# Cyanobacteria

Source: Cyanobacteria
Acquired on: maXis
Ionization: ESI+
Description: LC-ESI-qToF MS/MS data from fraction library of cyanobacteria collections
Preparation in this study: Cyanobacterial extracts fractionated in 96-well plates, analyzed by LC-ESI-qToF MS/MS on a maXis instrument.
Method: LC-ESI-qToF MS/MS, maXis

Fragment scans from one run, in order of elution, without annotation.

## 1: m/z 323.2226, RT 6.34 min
strong (>30%): 207.098 321.239
medium (5-30%): 208.101
weak (<5%): 93.065 123.046 135.118 137.092 149.094 154.995 156.110 163.110 165.089 167.102 174.016 181.083 185.096 191.134 195.104 202.968 206.091 209.106 220.220 224.116 224.932 238.212 240.231 247.054 254.200 265.216 270.163 283.123 302.198 305.205 317.209 321.140 321.174

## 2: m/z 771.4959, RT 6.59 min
strong (>30%): 771.487
medium (5-30%): 215.140 235.122 298.047 403.144 461.426 648.723 693.933 722.053 752.723 769.519
weak (<5%): 229.040 657.732 683.471 688.898 705.917

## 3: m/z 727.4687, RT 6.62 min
strong (>30%): 727.458
weak (<5%): 123.079 132.989 315.061 414.261 417.167 419.182 420.168 441.295 512.822 545.076 550.064 558.790 568.373 606.428 609.293 611.373 616.952 642.348 651.926 653.149 655.432 658.549 659.904 660.824 669.293 675.755 679.029 683.757 684.247 703.070 723.193 725.523

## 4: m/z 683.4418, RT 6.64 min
strong (>30%): 683.433
medium (5-30%): 235.129 319.221 320.230 367.243 372.174
weak (<5%): 126.062 144.084 215.090 236.131 245.118 247.029 259.116 264.106 275.119 282.908 297.246 321.243 337.236 345.021 347.165 359.221 367.064 419.226 420.185 491.310 493.177 527.090 535.919 557.295 563.401 626.102 640.038 652.277 673.377 681.382

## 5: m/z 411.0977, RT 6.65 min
strong (>30%): 411.094
medium (5-30%): 143.089 159.008 169.022 245.938 276.137 279.230 301.139 337.236 371.209
weak (<5%): 123.077 137.136 227.096 229.275 238.117 247.085 257.102 265.110 267.126 275.113 283.106 297.236 307.155 310.194 341.018 345.169 354.281 370.175 375.320 378.221 386.174 387.179 390.190 391.162 393.330 409.209

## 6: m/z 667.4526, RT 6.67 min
strong (>30%): 239.093 257.105 275.116 335.188 353.200 371.208
medium (5-30%): 221.992 229.079 237.093 240.094 241.114 245.105 258.104 259.123 271.115 276.117 285.135 301.127 303.143 333.169 336.189 337.214 351.181 351.214 353.161 354.201 372.207 373.221 381.235 389.211 392.216 439.231 440.241 467.264 535.328 632.416

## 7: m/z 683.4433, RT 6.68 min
strong (>30%): 213.029 235.130 315.185 319.223 367.243 368.249 419.214 598.440 618.307
medium (5-30%): 125.065 221.087 236.132 254.098 255.070 257.070 261.107 275.109 337.230 342.217 349.163 349.193 353.191 369.118 369.162 371.186 379.050 444.093 469.210 469.330 478.477 499.474 617.426 626.719 642.518 679.449 680.404

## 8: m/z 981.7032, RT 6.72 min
strong (>30%): 239.094 257.105 275.115 335.188 353.199 371.208 535.330 667.443 668.446
medium (5-30%): 241.114 243.089 245.117 251.098 258.105 268.094 269.105 336.191 337.199 341.204 351.183 353.360 354.201 359.212 372.213 439.234 440.242 536.336 537.328 553.340 631.422 632.420 649.431 669.449 673.460
weak (<5%): 276.115 360.215

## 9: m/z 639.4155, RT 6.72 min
strong (>30%): 639.408
medium (5-30%): 109.099 129.089 157.122 179.971 227.099 235.132 260.127 280.237 323.224 335.197 337.231 338.237 341.201 353.201 406.284 411.209 602.685 619.446 637.393
weak (<5%): 165.089 165.127 195.106 210.099 243.122 248.200 264.236 266.139 295.233 307.152 320.228 321.232 372.211 435.312 481.238 633.199

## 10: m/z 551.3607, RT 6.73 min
strong (>30%): 551.355
medium (5-30%): 235.129 257.105 321.160
weak (<5%): 142.058 148.111 199.094 207.135 223.002 236.125 240.037 255.102 258.118 271.161 275.106 301.134 314.016 334.155 335.203 337.235 353.193 355.200 369.167 460.320 465.244 466.262 474.277 486.140 512.259 531.207 531.446 535.348 548.354

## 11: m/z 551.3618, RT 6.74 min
strong (>30%): 551.355
medium (5-30%): 199.092 215.092 465.247
weak (<5%): 155.105 162.915 177.004 184.104 186.083 200.102 218.081 227.090 235.132 239.092 243.087 257.102 262.150 271.150 288.152 332.178 337.258 349.275 387.110 425.205 464.158 479.262 519.324 531.257 549.015

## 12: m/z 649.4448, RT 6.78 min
strong (>30%): 337.234
medium (5-30%): 177.124 235.130 236.133 338.237 339.235 353.197 371.207
weak (<5%): 125.094 147.114 149.091 152.083 155.101 165.083 176.115 180.113 208.104 210.110 211.060 221.110 247.079 255.105 262.092 263.163 275.073 275.122 319.169 319.225 332.186 337.367 338.157 350.179 481.019 482.172 535.325 631.435
